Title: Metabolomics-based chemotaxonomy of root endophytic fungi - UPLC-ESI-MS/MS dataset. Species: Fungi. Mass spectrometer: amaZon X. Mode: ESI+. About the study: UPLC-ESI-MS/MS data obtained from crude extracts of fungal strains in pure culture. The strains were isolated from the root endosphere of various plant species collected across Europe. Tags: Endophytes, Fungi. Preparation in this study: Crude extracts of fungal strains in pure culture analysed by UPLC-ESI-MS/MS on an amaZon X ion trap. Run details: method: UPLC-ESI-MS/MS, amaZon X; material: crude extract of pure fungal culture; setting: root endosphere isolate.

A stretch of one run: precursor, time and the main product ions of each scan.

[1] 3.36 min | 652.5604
mz[227.014] = 9
mz[243.928] = 100
mz[244.932] = 7
mz[304.178] = 2
mz[309.985] = 3
mz[380.801] = 2
mz[381.122] = 2
mz[408.991] = 11
mz[414.865] = 2
mz[439.979] = 76
mz[441.042] = 25
mz[506.080] = 4
mz[526.178] = 5
mz[609.147] = 2
mz[633.403] = 3
mz[633.780] = 3

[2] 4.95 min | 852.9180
mz[398.143] = 21
mz[399.115] = 12
mz[400.176] = 3
mz[560.268] = 2
mz[706.432] = 100
mz[707.368] = 67
mz[708.367] = 21
mz[709.389] = 3
mz[850.520] = 3

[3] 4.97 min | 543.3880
mz[252.863] = 15
mz[281.771] = 4
mz[338.025] = 18
mz[387.996] = 6
mz[397.897] = 100
mz[398.833] = 23
mz[482.906] = 15
mz[484.085] = 13
mz[485.115] = 4
mz[506.023] = 6

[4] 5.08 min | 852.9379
mz[314.022] = 9
mz[366.178] = 10
mz[381.272] = 9
mz[398.123] = 32
mz[399.100] = 8
mz[426.991] = 16
mz[490.897] = 11
mz[545.116] = 11
mz[560.959] = 7
mz[694.897] = 11
mz[706.334] = 100
mz[707.472] = 83
mz[708.397] = 23
mz[709.409] = 13
mz[709.608] = 13
mz[718.963] = 6
mz[763.161] = 12
mz[834.915] = 7

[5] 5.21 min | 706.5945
mz[232.209] = 51
mz[308.866] = 51
mz[370.803] = 41
mz[391.073] = 40
mz[398.085] = 47
mz[411.334] = 33
mz[437.741] = 48
mz[459.272] = 37
mz[463.991] = 60
mz[469.835] = 38
mz[520.147] = 68
mz[560.292] = 66
mz[570.209] = 41
mz[615.772] = 38
mz[662.279] = 47
mz[670.182] = 100
mz[688.241] = 49
mz[690.085] = 58

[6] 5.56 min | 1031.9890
mz[359.900] = 5
mz[360.770] = 2
mz[419.819] = 19
mz[420.849] = 4
mz[421.820] = 5
mz[459.896] = 3
mz[546.954] = 100
mz[547.939] = 29
mz[548.904] = 39

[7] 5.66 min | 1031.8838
mz[359.826] = 7
mz[419.840] = 17
mz[421.857] = 2
mz[546.946] = 100
mz[547.971] = 28
mz[548.962] = 36

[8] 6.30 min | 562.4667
mz[217.021] = 3
mz[241.099] = 6
mz[259.008] = 3
mz[260.176] = 3
mz[267.995] = 4
mz[277.040] = 17
mz[281.991] = 4
mz[295.054] = 100
mz[295.777] = 2
mz[296.094] = 23
mz[391.996] = 5
mz[393.008] = 3
mz[405.928] = 3
mz[425.959] = 2
mz[432.024] = 5
mz[447.022] = 5
mz[517.178] = 3
mz[543.084] = 4

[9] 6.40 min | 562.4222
mz[228.053] = 6
mz[277.054] = 12
mz[284.053] = 7
mz[286.022] = 22
mz[295.051] = 100
mz[295.962] = 15
mz[338.085] = 22
mz[365.053] = 12
mz[368.960] = 6
mz[377.990] = 7
mz[391.885] = 24
mz[392.897] = 8
mz[462.991] = 9
mz[514.959] = 10
mz[525.959] = 9
mz[532.272] = 5
mz[544.091] = 41
mz[545.026] = 6

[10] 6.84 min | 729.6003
mz[447.969] = 8
mz[501.148] = 13
mz[502.019] = 11
mz[518.875] = 9
mz[519.196] = 17
mz[520.097] = 13
mz[547.117] = 13
mz[548.137] = 8
mz[605.189] = 8
mz[630.003] = 9
mz[675.134] = 16
mz[693.210] = 25
mz[694.170] = 34
mz[695.200] = 18
mz[710.266] = 15
mz[711.250] = 100
mz[712.206] = 70
mz[713.278] = 45

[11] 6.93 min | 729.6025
mz[367.990] = 17
mz[386.085] = 25
mz[404.049] = 23
mz[422.210] = 18
mz[447.899] = 13
mz[519.065] = 32
mz[547.195] = 15
mz[548.000] = 15
mz[630.095] = 15
mz[693.238] = 22
mz[694.246] = 45
mz[710.210] = 43
mz[711.296] = 100
mz[711.806] = 19
mz[712.186] = 78
mz[713.352] = 45
mz[713.543] = 17
mz[714.210] = 15

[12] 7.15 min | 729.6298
mz[447.936] = 15
mz[501.122] = 29
mz[502.066] = 14
mz[518.996] = 20
mz[520.089] = 18
mz[547.101] = 32
mz[548.036] = 12
mz[567.126] = 13
mz[623.331] = 11
mz[624.156] = 12
mz[660.961] = 11
mz[693.221] = 38
mz[694.240] = 14
mz[695.150] = 16
mz[710.140] = 29
mz[711.229] = 100
mz[712.217] = 82
mz[713.179] = 19

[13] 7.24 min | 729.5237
mz[416.896] = 29
mz[420.053] = 39
mz[447.929] = 29
mz[453.877] = 37
mz[519.001] = 66
mz[589.116] = 30
mz[612.255] = 50
mz[623.215] = 42
mz[635.459] = 34
mz[649.366] = 43
mz[675.182] = 32
mz[693.083] = 34
mz[694.141] = 40
mz[695.306] = 59
mz[710.227] = 41
mz[711.262] = 89
mz[712.218] = 100
mz[713.230] = 71

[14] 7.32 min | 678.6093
mz[330.968] = 3
mz[347.921] = 12
mz[348.951] = 24
mz[351.019] = 5
mz[364.966] = 7
mz[366.062] = 6
mz[366.946] = 7
mz[641.312] = 7
mz[642.239] = 100
mz[643.241] = 60
mz[644.122] = 3
mz[658.803] = 3
mz[659.246] = 55
mz[659.822] = 5
mz[660.214] = 35
mz[660.432] = 5
mz[661.235] = 37
mz[662.282] = 4

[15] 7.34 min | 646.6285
mz[333.012] = 36
mz[333.984] = 8
mz[335.009] = 100
mz[336.021] = 12
mz[395.210] = 3
mz[416.084] = 3
mz[422.117] = 2
mz[423.053] = 2
mz[501.053] = 3
mz[518.660] = 3
mz[593.278] = 3
mz[610.164] = 5
mz[611.363] = 16
mz[612.344] = 7
mz[627.290] = 9
mz[628.207] = 7
mz[629.305] = 6
mz[630.208] = 5

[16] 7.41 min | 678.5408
mz[330.987] = 17
mz[346.986] = 23
mz[352.777] = 12
mz[366.867] = 29
mz[368.896] = 13
mz[369.107] = 14
mz[375.178] = 11
mz[436.896] = 16
mz[494.929] = 15
mz[640.836] = 11
mz[641.346] = 21
mz[642.245] = 55
mz[643.248] = 25
mz[658.780] = 22
mz[659.233] = 100
mz[660.181] = 59
mz[661.050] = 30
mz[661.322] = 32

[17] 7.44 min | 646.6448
mz[226.866] = 25
mz[304.866] = 34
mz[335.165] = 76
mz[336.241] = 31
mz[378.084] = 25
mz[390.804] = 25
mz[431.959] = 26
mz[448.834] = 58
mz[475.990] = 30
mz[490.960] = 29
mz[529.034] = 25
mz[599.022] = 28
mz[602.044] = 26
mz[610.286] = 31
mz[611.393] = 63
mz[628.088] = 28
mz[628.313] = 57
mz[629.124] = 100

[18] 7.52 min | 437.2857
mz[271.860] = 13
mz[302.897] = 32
mz[349.017] = 9
mz[373.020] = 22
mz[375.990] = 30
mz[378.947] = 3
mz[391.053] = 23
mz[407.898] = 100
mz[411.020] = 5

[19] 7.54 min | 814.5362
mz[376.196] = 11
mz[393.095] = 9
mz[422.072] = 10
mz[439.130] = 100
mz[439.843] = 12
mz[440.111] = 11
mz[605.085] = 11
mz[626.138] = 13
mz[669.267] = 11
mz[669.488] = 7
mz[671.363] = 8
mz[778.285] = 13
mz[779.305] = 20
mz[795.362] = 30
mz[796.398] = 44
mz[797.422] = 39
mz[798.127] = 8
mz[798.408] = 17

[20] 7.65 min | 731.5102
mz[316.933] = 8
mz[330.841] = 6
mz[351.904] = 5
mz[353.038] = 4
mz[375.009] = 5
mz[377.072] = 100
mz[378.001] = 14
mz[386.897] = 5
mz[474.710] = 6
mz[478.116] = 5
mz[623.419] = 5
mz[691.147] = 4
mz[694.170] = 5
mz[712.333] = 19
mz[713.066] = 10
mz[713.291] = 22
mz[714.254] = 15
mz[715.419] = 13

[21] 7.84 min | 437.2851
mz[156.989] = 2
mz[272.899] = 2
mz[302.945] = 100
mz[303.906] = 20
mz[304.032] = 4
mz[376.972] = 5
mz[406.987] = 12
mz[417.173] = 3
mz[419.107] = 4

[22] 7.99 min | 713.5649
mz[330.022] = 16
mz[392.996] = 100
mz[394.069] = 46
mz[401.113] = 17
mz[401.897] = 34
mz[482.306] = 21
mz[507.023] = 21
mz[540.097] = 27
mz[577.086] = 38
mz[644.816] = 27
mz[676.522] = 15
mz[678.237] = 24
mz[694.150] = 57
mz[694.380] = 28
mz[695.083] = 18
mz[695.411] = 32
mz[696.320] = 56
mz[697.176] = 53

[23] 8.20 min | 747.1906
mz[315.027] = 7
mz[316.001] = 2
mz[333.070] = 69
mz[334.030] = 9
mz[436.985] = 100
mz[437.924] = 13
mz[438.073] = 3
mz[439.741] = 2
mz[664.294] = 3
mz[665.161] = 5
mz[677.126] = 2
mz[711.304] = 3
mz[712.399] = 2
mz[727.255] = 2
mz[728.153] = 4
mz[728.405] = 2
mz[729.349] = 15
mz[730.339] = 7

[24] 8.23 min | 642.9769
mz[315.017] = 13
mz[328.906] = 3
mz[329.959] = 7
mz[330.980] = 19
mz[331.994] = 5
mz[333.046] = 100
mz[334.051] = 12
mz[347.872] = 4
mz[348.904] = 5
mz[349.060] = 2
mz[350.986] = 5
mz[606.143] = 3
mz[607.273] = 2
mz[623.208] = 6
mz[624.143] = 3
mz[625.410] = 8
mz[626.305] = 12

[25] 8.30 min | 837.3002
mz[362.982] = 15
mz[462.169] = 22
mz[607.240] = 15
mz[653.298] = 16
mz[672.271] = 18
mz[692.211] = 42
mz[693.210] = 29
mz[738.274] = 25
mz[777.392] = 14
mz[799.293] = 21
mz[801.260] = 24
mz[802.367] = 25
mz[804.417] = 16
mz[817.344] = 68
mz[818.324] = 100
mz[819.249] = 85
mz[819.396] = 23
mz[820.285] = 27

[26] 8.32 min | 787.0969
mz[348.866] = 39
mz[355.974] = 42
mz[474.005] = 40
mz[492.973] = 44
mz[642.303] = 44
mz[645.259] = 27
mz[694.209] = 25
mz[724.444] = 38
mz[742.264] = 47
mz[751.394] = 49
mz[752.377] = 65
mz[766.976] = 73
mz[767.286] = 100
mz[768.131] = 60
mz[768.428] = 41
mz[769.241] = 43
mz[769.419] = 41
mz[770.299] = 71

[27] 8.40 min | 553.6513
mz[217.164] = 9
mz[254.980] = 8
mz[277.045] = 22
mz[278.127] = 9
mz[331.130] = 10
mz[399.117] = 22
mz[400.115] = 10
mz[433.101] = 9
mz[439.132] = 11
mz[440.145] = 18
mz[451.091] = 11
mz[461.176] = 13
mz[499.205] = 20
mz[500.288] = 8
mz[517.265] = 100
mz[518.187] = 28
mz[535.236] = 56
mz[536.295] = 27

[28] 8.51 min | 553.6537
mz[241.928] = 44
mz[277.084] = 81
mz[293.116] = 35
mz[322.116] = 72
mz[324.085] = 38
mz[337.053] = 67
mz[359.772] = 60
mz[400.053] = 45
mz[401.053] = 31
mz[441.959] = 94
mz[448.116] = 50
mz[454.865] = 42
mz[507.193] = 85
mz[518.251] = 33
mz[526.085] = 45
mz[535.140] = 100
mz[535.587] = 60
mz[537.549] = 59

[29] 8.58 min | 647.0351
mz[316.933] = 12
mz[332.942] = 21
mz[334.125] = 4
mz[335.017] = 100
mz[336.012] = 24
mz[343.991] = 7
mz[351.018] = 7
mz[494.101] = 4
mz[532.523] = 5
mz[544.022] = 6
mz[565.097] = 8
mz[583.928] = 5
mz[600.050] = 11
mz[602.055] = 5
mz[613.377] = 5
mz[627.382] = 9
mz[629.333] = 7
mz[631.741] = 4

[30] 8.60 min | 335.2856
mz[314.960] = 20
mz[315.963] = 14
mz[317.035] = 100
mz[318.137] = 17

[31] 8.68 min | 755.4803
mz[303.805] = 31
mz[312.981] = 24
mz[393.109] = 29
mz[425.010] = 25
mz[432.991] = 22
mz[461.033] = 29
mz[488.135] = 27
mz[612.195] = 37
mz[702.522] = 26
mz[709.289] = 45
mz[720.268] = 25
mz[727.408] = 23
mz[736.203] = 29
mz[736.453] = 49
mz[737.269] = 100
mz[737.674] = 30
mz[738.262] = 63
mz[739.249] = 32

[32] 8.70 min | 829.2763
mz[338.010] = 14
mz[355.054] = 28
mz[397.948] = 39
mz[453.101] = 22
mz[454.122] = 60
mz[455.137] = 17
mz[557.079] = 13
mz[625.079] = 15
mz[684.278] = 100
mz[685.290] = 48
mz[769.338] = 21
mz[770.299] = 15
mz[783.181] = 18
mz[809.264] = 21
mz[809.549] = 17
mz[810.309] = 36
mz[811.322] = 71
mz[812.140] = 21

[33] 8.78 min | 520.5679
mz[183.928] = 100
mz[184.999] = 6
mz[226.928] = 3
mz[241.928] = 4
mz[299.928] = 5
mz[330.807] = 5
mz[331.163] = 10
mz[337.302] = 5
mz[337.959] = 3
mz[348.991] = 4
mz[431.710] = 2
mz[474.935] = 8
mz[487.053] = 4
mz[501.288] = 5
mz[502.148] = 56
mz[503.147] = 18
mz[503.258] = 5
mz[504.121] = 4

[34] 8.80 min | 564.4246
mz[395.903] = 2
mz[518.054] = 3
mz[528.094] = 11
mz[528.988] = 3
mz[529.218] = 2
mz[545.126] = 3
mz[546.112] = 100
mz[546.667] = 3
mz[547.099] = 33
mz[548.020] = 3
mz[548.493] = 3

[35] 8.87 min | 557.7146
mz[201.002] = 20
mz[211.053] = 14
mz[215.041] = 14
mz[253.114] = 13
mz[279.020] = 16
mz[405.066] = 13
mz[415.156] = 16
mz[419.190] = 15
mz[433.233] = 22
mz[437.059] = 18
mz[441.167] = 17
mz[473.087] = 16
mz[487.147] = 22
mz[503.342] = 23
mz[521.278] = 89
mz[522.360] = 45
mz[539.342] = 100
mz[540.336] = 32

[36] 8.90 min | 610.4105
mz[261.834] = 11
mz[285.959] = 16
mz[315.997] = 20
mz[331.988] = 100
mz[333.969] = 28
mz[356.318] = 11
mz[396.835] = 14
mz[397.866] = 18
mz[481.134] = 12
mz[487.867] = 11
mz[494.076] = 12
mz[498.978] = 20
mz[525.075] = 15
mz[551.157] = 11
mz[552.273] = 23
mz[565.169] = 11
mz[591.142] = 40
mz[592.063] = 19

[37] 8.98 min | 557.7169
mz[167.018] = 3
mz[187.102] = 2
mz[219.074] = 4
mz[243.095] = 24
mz[244.134] = 3
mz[261.112] = 18
mz[262.167] = 4
mz[279.098] = 100
mz[280.091] = 14
mz[403.188] = 32
mz[404.271] = 7
mz[443.183] = 5
mz[444.200] = 3
mz[503.243] = 4
mz[521.286] = 27
mz[522.260] = 12
mz[539.248] = 34
mz[540.323] = 14

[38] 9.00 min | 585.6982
mz[275.048] = 4
mz[293.050] = 100
mz[294.065] = 14
mz[415.153] = 9
mz[416.085] = 3
mz[438.121] = 2
mz[453.132] = 2
mz[531.255] = 6
mz[532.136] = 3
mz[549.321] = 8
mz[550.318] = 3
mz[567.281] = 27
mz[568.302] = 10

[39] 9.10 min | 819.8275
mz[538.138] = 100
mz[539.123] = 35
mz[540.119] = 7
mz[637.262] = 3
mz[784.285] = 3
mz[801.343] = 11
mz[802.372] = 7

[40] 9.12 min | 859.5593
mz[303.970] = 15
mz[534.143] = 4
mz[546.052] = 2
mz[561.133] = 3
mz[562.158] = 2
mz[578.152] = 6
mz[579.163] = 3
mz[695.344] = 2
mz[735.338] = 3
mz[840.600] = 2
mz[841.420] = 40
mz[842.339] = 100
mz[843.325] = 49
mz[844.304] = 10

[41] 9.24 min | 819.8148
mz[363.960] = 2
mz[421.003] = 2
mz[538.139] = 100
mz[539.139] = 46
mz[540.136] = 8
mz[637.280] = 3
mz[638.280] = 2
mz[782.342] = 2
mz[783.341] = 3
mz[784.294] = 4
mz[800.409] = 8
mz[801.363] = 16
mz[802.387] = 14
mz[803.346] = 4

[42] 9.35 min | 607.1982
mz[293.087] = 3
mz[295.025] = 3
mz[298.291] = 3
mz[314.980] = 100
mz[316.040] = 15
mz[359.022] = 3
mz[375.053] = 3
mz[404.919] = 8
mz[415.084] = 3
mz[547.241] = 3
mz[571.281] = 3
mz[587.205] = 18
mz[587.391] = 8
mz[587.711] = 8
mz[588.282] = 30
mz[589.281] = 5
mz[590.122] = 4
mz[605.274] = 14

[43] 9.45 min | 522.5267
mz[183.963] = 100
mz[184.998] = 3
mz[229.053] = 3
mz[439.128] = 3
mz[451.210] = 4
mz[485.240] = 3
mz[503.022] = 3
mz[504.186] = 75
mz[505.143] = 27
mz[506.117] = 4

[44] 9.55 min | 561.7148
mz[293.028] = 17
mz[307.079] = 22
mz[320.075] = 20
mz[431.151] = 26
mz[433.271] = 17
mz[445.193] = 21
mz[496.042] = 18
mz[525.273] = 55
mz[526.134] = 24
mz[526.351] = 24
mz[527.309] = 18
mz[530.207] = 20
mz[532.239] = 16
mz[542.186] = 36
mz[543.290] = 100
mz[544.056] = 39
mz[544.291] = 41
mz[545.382] = 24

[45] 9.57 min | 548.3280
mz[349.032] = 14
mz[375.009] = 6
mz[393.043] = 4
mz[419.960] = 4
mz[420.983] = 3
mz[424.027] = 12
mz[425.026] = 85
mz[426.010] = 21
mz[467.084] = 4
mz[485.079] = 41
mz[486.122] = 9
mz[487.075] = 8
mz[503.114] = 26
mz[504.113] = 14
mz[513.121] = 6
mz[530.123] = 14
mz[531.088] = 100
mz[532.065] = 31

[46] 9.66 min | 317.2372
mz[271.147] = 100

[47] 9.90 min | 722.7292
mz[220.948] = 3
mz[261.083] = 4
mz[291.110] = 9
mz[292.059] = 3
mz[298.941] = 4
mz[317.054] = 3
mz[335.057] = 11
mz[397.034] = 5
mz[425.027] = 5
mz[426.996] = 6
mz[579.155] = 3
mz[579.336] = 3
mz[617.373] = 6
mz[642.249] = 4
mz[703.264] = 3
mz[704.222] = 4
mz[705.370] = 100
mz[706.320] = 27

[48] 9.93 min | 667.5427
mz[200.928] = 28
mz[246.973] = 32
mz[295.015] = 42
mz[318.966] = 54
mz[355.124] = 27
mz[374.975] = 46
mz[398.928] = 23
mz[467.131] = 36
mz[519.098] = 25
mz[567.178] = 48
mz[584.200] = 32
mz[585.251] = 38
mz[632.455] = 32
mz[648.535] = 55
mz[648.957] = 31
mz[649.256] = 100
mz[650.217] = 53
mz[656.897] = 37

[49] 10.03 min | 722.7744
mz[291.172] = 18
mz[309.004] = 23
mz[395.928] = 17
mz[397.056] = 17
mz[398.108] = 23
mz[431.139] = 15
mz[528.053] = 17
mz[566.222] = 25
mz[639.208] = 27
mz[644.363] = 18
mz[685.152] = 18
mz[687.242] = 25
mz[702.712] = 17
mz[703.451] = 31
mz[704.497] = 44
mz[705.324] = 100
mz[706.217] = 27
mz[707.431] = 24

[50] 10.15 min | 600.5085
mz[177.003] = 10
mz[292.978] = 23
mz[307.102] = 100
mz[307.987] = 15
mz[415.003] = 57
mz[415.952] = 11
mz[477.207] = 12
mz[545.258] = 10
mz[563.206] = 24
mz[565.355] = 14
mz[566.074] = 12
mz[567.291] = 21
mz[581.173] = 46
mz[582.030] = 14
mz[582.204] = 13
mz[582.421] = 18
mz[583.250] = 64
mz[584.373] = 13

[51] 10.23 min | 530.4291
mz[173.140] = 34
mz[194.959] = 18
mz[196.977] = 31
mz[225.959] = 13
mz[264.967] = 12
mz[282.991] = 48
mz[283.919] = 19
mz[384.926] = 34
mz[401.923] = 42
mz[402.986] = 32
mz[420.006] = 82
mz[421.021] = 37
mz[421.804] = 15
mz[434.022] = 17
mz[493.121] = 14
mz[511.053] = 52
mz[512.134] = 100
mz[513.053] = 16

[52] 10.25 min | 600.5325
mz[257.116] = 20
mz[292.924] = 23
mz[293.306] = 19
mz[307.148] = 75
mz[415.006] = 49
mz[415.930] = 41
mz[417.202] = 21
mz[429.098] = 35
mz[449.106] = 45
mz[477.272] = 26
mz[553.187] = 25
mz[554.294] = 27
mz[557.164] = 34
mz[581.309] = 100
mz[582.266] = 36
mz[582.998] = 21
mz[583.310] = 61
mz[584.058] = 34

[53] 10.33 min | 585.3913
mz[274.972] = 7
mz[291.012] = 5
mz[293.046] = 100
mz[294.072] = 11
mz[295.069] = 2
mz[304.959] = 2
mz[308.948] = 3
mz[412.110] = 4
mz[415.081] = 5
mz[437.106] = 3
mz[539.220] = 3
mz[549.198] = 6
mz[550.417] = 2
mz[551.260] = 3
mz[566.194] = 5
mz[567.206] = 11
mz[567.351] = 3
mz[568.170] = 7

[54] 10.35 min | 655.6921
mz[268.905] = 4
mz[276.147] = 3
mz[323.028] = 7
mz[350.985] = 5
mz[352.008] = 4
mz[457.169] = 4
mz[510.138] = 3
mz[520.137] = 5
mz[538.111] = 100
mz[539.062] = 39
mz[540.182] = 6
mz[549.069] = 4
mz[556.081] = 3
mz[556.275] = 4
mz[573.091] = 3
mz[637.274] = 16
mz[638.141] = 8
mz[639.091] = 5

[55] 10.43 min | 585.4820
mz[275.064] = 4
mz[293.080] = 100
mz[294.082] = 15
mz[415.110] = 7
mz[549.268] = 4
mz[567.290] = 11
mz[568.296] = 4

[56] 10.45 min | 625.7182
mz[315.050] = 38
mz[316.036] = 8
mz[317.008] = 2
mz[607.340] = 100
mz[608.313] = 31
mz[609.278] = 21

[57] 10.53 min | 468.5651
mz[311.147] = 26
mz[312.157] = 6
mz[328.152] = 7
mz[368.185] = 100
mz[369.187] = 18
mz[370.134] = 2

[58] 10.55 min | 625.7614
mz[315.023] = 41
mz[316.028] = 5
mz[317.035] = 8
mz[331.036] = 6
mz[332.028] = 2
mz[332.968] = 10
mz[349.094] = 4
mz[543.131] = 3
mz[545.019] = 3
mz[549.153] = 3
mz[562.147] = 3
mz[589.184] = 3
mz[606.120] = 8
mz[606.324] = 3
mz[607.281] = 59
mz[608.244] = 20
mz[609.298] = 100
mz[610.335] = 4

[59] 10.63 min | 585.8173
mz[172.865] = 4
mz[276.924] = 5
mz[293.056] = 100
mz[294.091] = 10
mz[295.006] = 23
mz[353.178] = 5
mz[399.265] = 5
mz[417.174] = 9
mz[429.053] = 5
mz[533.254] = 8
mz[549.286] = 7
mz[551.266] = 5
mz[556.149] = 5
mz[567.190] = 20
mz[568.016] = 5
mz[568.416] = 8
mz[569.099] = 4
mz[569.325] = 7

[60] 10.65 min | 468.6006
mz[310.989] = 16
mz[311.162] = 8
mz[325.929] = 5
mz[328.268] = 4
mz[347.022] = 2
mz[368.174] = 100
mz[369.190] = 19
mz[370.095] = 2
mz[372.992] = 8
mz[391.054] = 3
mz[392.053] = 4
mz[394.397] = 3
mz[409.990] = 3
mz[437.023] = 4
mz[439.022] = 3

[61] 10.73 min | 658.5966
mz[220.966] = 2
mz[238.918] = 2
mz[278.053] = 2
mz[348.923] = 2
mz[370.996] = 4
mz[415.086] = 5
mz[421.111] = 2
mz[441.053] = 3
mz[459.061] = 100
mz[460.070] = 11
mz[557.365] = 2
mz[625.225] = 3
mz[625.437] = 2
mz[639.313] = 9
mz[640.287] = 6
mz[641.251] = 12

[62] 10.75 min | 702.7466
mz[282.868] = 14
mz[388.987] = 14
mz[394.804] = 18
mz[414.713] = 13
mz[460.991] = 14
mz[493.116] = 14
mz[503.082] = 100
mz[504.119] = 39
mz[602.317] = 18
mz[619.417] = 27
mz[620.054] = 15
mz[621.317] = 23
mz[683.406] = 38
mz[684.272] = 36
mz[684.722] = 16
mz[685.292] = 45
mz[685.477] = 17
mz[686.401] = 37

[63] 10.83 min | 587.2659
mz[241.030] = 3
mz[275.063] = 4
mz[277.069] = 15
mz[293.086] = 100
mz[294.038] = 18
mz[295.049] = 92
mz[296.040] = 10
mz[415.101] = 4
mz[417.152] = 16
mz[418.126] = 6
mz[515.332] = 4
mz[533.223] = 7
mz[551.284] = 19
mz[552.210] = 5
mz[567.260] = 9
mz[568.272] = 3
mz[569.292] = 34
mz[570.306] = 15

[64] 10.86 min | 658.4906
mz[325.022] = 17
mz[354.058] = 11
mz[393.164] = 9
mz[415.030] = 9
mz[448.053] = 9
mz[457.069] = 10
mz[458.742] = 9
mz[459.069] = 48
mz[540.110] = 12
mz[597.174] = 13
mz[623.459] = 11
mz[624.356] = 11
mz[639.313] = 10
mz[639.977] = 14
mz[640.302] = 29
mz[640.946] = 9
mz[641.270] = 100
mz[642.169] = 17

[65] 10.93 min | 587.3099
mz[166.990] = 5
mz[274.983] = 9
mz[277.049] = 11
mz[293.034] = 100
mz[294.070] = 31
mz[295.051] = 66
mz[296.112] = 12
mz[335.821] = 5
mz[415.055] = 6
mz[417.015] = 9
mz[531.239] = 5
mz[533.163] = 5
mz[549.408] = 5
mz[551.357] = 16
mz[567.306] = 11
mz[568.159] = 10
mz[569.300] = 34
mz[570.303] = 13

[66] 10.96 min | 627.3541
mz[313.016] = 28
mz[315.004] = 39
mz[316.016] = 10
mz[317.041] = 24
mz[328.980] = 13
mz[331.017] = 9
mz[332.059] = 9
mz[333.018] = 32
mz[335.092] = 9
mz[336.965] = 8
mz[350.054] = 7
mz[351.041] = 8
mz[607.264] = 81
mz[608.282] = 45
mz[608.528] = 9
mz[609.334] = 100
mz[610.337] = 54
mz[611.308] = 62

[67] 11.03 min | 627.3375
mz[313.045] = 16
mz[313.913] = 9
mz[315.098] = 44
mz[316.087] = 18
mz[316.900] = 20
mz[332.964] = 18
mz[367.803] = 12
mz[437.991] = 10
mz[518.241] = 10
mz[527.790] = 12
mz[544.080] = 9
mz[593.420] = 32
mz[607.335] = 60
mz[608.303] = 59
mz[609.240] = 76
mz[610.284] = 55
mz[611.266] = 100
mz[611.508] = 33

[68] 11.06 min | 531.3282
mz[220.053] = 62
mz[260.990] = 43
mz[282.991] = 48
mz[300.053] = 59
mz[368.897] = 41
mz[387.991] = 42
mz[410.053] = 70
mz[446.147] = 75
mz[447.866] = 94
mz[449.066] = 50
mz[463.025] = 56
mz[470.178] = 62
mz[485.147] = 49
mz[487.189] = 63
mz[496.795] = 66
mz[501.991] = 73
mz[512.223] = 100
mz[513.024] = 89

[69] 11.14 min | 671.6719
mz[317.073] = 42
mz[317.951] = 5
mz[318.142] = 5
mz[360.138] = 8
mz[360.939] = 4
mz[377.038] = 100
mz[378.061] = 27
mz[413.897] = 3
mz[452.178] = 4
mz[501.008] = 6
mz[501.192] = 4
mz[502.022] = 6
mz[502.177] = 5
mz[588.176] = 7
mz[610.215] = 4
mz[652.582] = 18
mz[653.428] = 14
mz[654.480] = 5

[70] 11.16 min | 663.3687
mz[336.122] = 4
mz[353.020] = 2
mz[449.079] = 3
mz[499.260] = 3
mz[523.285] = 2
mz[543.248] = 100
mz[544.277] = 30
mz[545.315] = 6
mz[549.180] = 13
mz[583.245] = 3

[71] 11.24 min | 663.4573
mz[210.888] = 4
mz[234.014] = 6
mz[295.054] = 4
mz[335.855] = 4
mz[523.367] = 9
mz[543.250] = 100
mz[544.291] = 22
mz[545.215] = 11
mz[551.156] = 9
mz[559.345] = 5
mz[565.243] = 4
mz[584.292] = 4
mz[585.346] = 6
mz[607.315] = 8
mz[608.369] = 4
mz[644.383] = 4
mz[645.428] = 4
mz[646.400] = 8

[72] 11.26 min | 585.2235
mz[271.021] = 60
mz[272.124] = 6
mz[293.013] = 100
mz[294.019] = 20
mz[317.018] = 5
mz[319.006] = 38
mz[320.079] = 8
mz[371.025] = 8
mz[411.085] = 7
mz[413.039] = 9
mz[415.166] = 7
mz[511.214] = 7
mz[547.368] = 6
mz[549.286] = 10
mz[565.297] = 9
mz[566.281] = 9
mz[567.288] = 20
mz[568.327] = 10

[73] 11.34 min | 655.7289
mz[215.867] = 7
mz[323.068] = 22
mz[324.064] = 5
mz[341.076] = 5
mz[403.980] = 6
mz[457.055] = 5
mz[459.016] = 16
mz[475.107] = 7
mz[510.170] = 9
mz[538.105] = 100
mz[539.131] = 39
mz[540.141] = 8
mz[556.131] = 6
mz[609.242] = 7
mz[625.346] = 11
mz[637.203] = 6
mz[638.294] = 8
mz[639.221] = 7

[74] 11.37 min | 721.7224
mz[319.001] = 16
mz[397.041] = 100
mz[410.983] = 15
mz[424.043] = 14
mz[525.058] = 29
mz[601.274] = 14
mz[640.288] = 51
mz[641.052] = 16
mz[641.311] = 34
mz[661.281] = 19
mz[672.037] = 14
mz[677.227] = 16
mz[677.485] = 14
mz[685.450] = 17
mz[693.383] = 16
mz[702.425] = 26
mz[703.472] = 42
mz[704.240] = 23
